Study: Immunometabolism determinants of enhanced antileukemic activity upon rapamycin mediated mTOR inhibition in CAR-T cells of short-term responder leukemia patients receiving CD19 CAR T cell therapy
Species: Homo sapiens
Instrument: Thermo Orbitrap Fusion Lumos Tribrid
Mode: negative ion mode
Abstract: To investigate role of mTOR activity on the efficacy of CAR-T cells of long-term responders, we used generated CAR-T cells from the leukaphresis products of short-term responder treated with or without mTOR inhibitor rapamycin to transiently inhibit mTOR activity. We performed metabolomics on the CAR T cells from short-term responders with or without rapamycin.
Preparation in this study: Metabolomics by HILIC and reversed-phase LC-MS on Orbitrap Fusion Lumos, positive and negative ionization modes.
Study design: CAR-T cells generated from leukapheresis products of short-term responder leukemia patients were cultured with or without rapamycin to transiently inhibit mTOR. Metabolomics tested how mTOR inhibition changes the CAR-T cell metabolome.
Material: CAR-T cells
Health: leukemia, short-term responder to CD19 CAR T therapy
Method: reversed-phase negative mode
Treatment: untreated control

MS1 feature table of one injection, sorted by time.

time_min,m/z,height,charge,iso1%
1.65,437.9508,1.9e5,-,-
1.65,134.0471,1.8e5,-,-
1.65,782.0070,1.7e5,1,57
1.65,773.0592,1.7e5,-,-
1.65,480.9490,1.6e5,-,-
1.65,768.0119,1.6e5,1,40
1.65,542.9498,1.5e5,-,-
1.65,791.0956,1.5e5,-,-
1.65,496.9442,1.4e5,1,36
1.65,1040.1821,1.3e5,1,48
1.65,436.0255,1.2e5,-,-
1.65,239.9031,1.2e5,-,-
1.65,708.0603,1.2e5,-,-
1.65,744.9855,1.2e5,-,-
1.65,565.9397,1.1e5,-,-
1.65,793.0444,1.1e5,-,-
1.65,561.9002,1.0e5,-,-
1.65,430.0170,1.0e5,-,-
1.65,479.9049,9.2e4,-,-
1.65,540.9619,9.2e4,-,-
1.65,510.8922,8.9e4,1,39
1.65,783.0874,8.7e4,-,-
1.65,146.9233,8.6e4,-,-
1.65,439.9485,8.4e4,-,-
1.65,309.8797,8.3e4,-,-
1.65,342.8253,8.2e4,-,-
1.65,170.9415,7.6e4,-,-
1.66,114.9342,4.3e5,-,-
1.66,190.9285,4.0e5,-,-
1.66,352.8532,2.8e5,-,-
1.66,118.9269,2.7e5,-,-
1.66,261.8509,2.5e5,-,-
1.66,146.9386,2.4e5,-,-
1.66,192.9288,1.3e5,-,-
1.67,196.0285,1.6e5,-,-
1.68,633.2381,4.9e5,-,-
1.68,675.1218,3.5e5,1,23
1.68,630.1128,3.4e5,-,-
1.68,655.2202,2.8e5,-,-
1.68,354.1622,2.3e5,-,-
